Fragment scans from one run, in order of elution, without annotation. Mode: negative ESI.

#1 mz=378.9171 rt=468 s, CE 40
[68.9957,2]|[78.9593,6]|[87.8655,1]|[146.9608,50]|[174.9556,100]|[175.9585,2]|[177.7924,2]|[223.1987,1]|[231.9820,1]|[299.1418,1]

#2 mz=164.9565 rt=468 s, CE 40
[72.0090,51]|[78.9591,34]|[96.9606,14]|[96.9701,100]|[119.0499,14]|[121.0292,13]|[136.9322,59]|[147.0448,94]|[148.0481,49]|[149.0516,15]

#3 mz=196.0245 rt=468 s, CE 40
[61.9882,50]|[68.9957,40]|[92.9293,12]|[103.9769,64]|[112.9859,44]|[126.9047,75]|[126.9786,10]|[135.0083,11]|[179.0045,11]|[181.0012,100]

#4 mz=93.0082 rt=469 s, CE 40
[60.0111,59]|[65.9982,90]|[66.0094,100]|[69.8924,74]|[93.0099,97]

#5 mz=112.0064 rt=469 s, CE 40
[68.9956,100]|[69.0346,1]|[84.9909,8]

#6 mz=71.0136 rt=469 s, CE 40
[53.0029,2]|[54.0063,1]|[68.9949,1]|[68.9980,2]|[71.0137,100]

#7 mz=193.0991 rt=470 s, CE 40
[61.9882,22]|[78.9591,26]|[82.9896,15]|[87.9257,16]|[90.9340,24]|[92.9296,13]|[102.9491,28]|[126.9048,34]|[178.0016,100]|[193.1000,30]

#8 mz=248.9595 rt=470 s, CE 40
[68.9958,7]|[98.0397,1]|[112.9857,100]|[113.9888,3]|[126.9037,1]|[136.9318,2]|[150.9538,2]|[154.9731,6]|[180.9215,1]

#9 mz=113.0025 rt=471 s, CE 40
[68.9955,100]|[84.9908,9]|[113.0032,2]

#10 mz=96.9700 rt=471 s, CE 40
[78.9591,100]|[96.9702,22]

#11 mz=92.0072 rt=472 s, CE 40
[51.8348,76]|[57.3270,74]|[58.1781,87]|[62.2854,100]|[68.4538,97]|[74.7249,98]

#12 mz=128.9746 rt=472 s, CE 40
[61.9881,100]|[82.9896,12]|[83.0504,3]|[84.9853,51]|[85.0295,2]|[86.0614,2]|[102.9893,2]|[111.0452,2]|[126.9047,94]|[128.9747,10]

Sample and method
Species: Caenorhabditis elegans
Fraction: 4-4.5 min
Method: negative mode
Treatment: heat shock
This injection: fractionation: fraction 4-4.5 min
Dataset: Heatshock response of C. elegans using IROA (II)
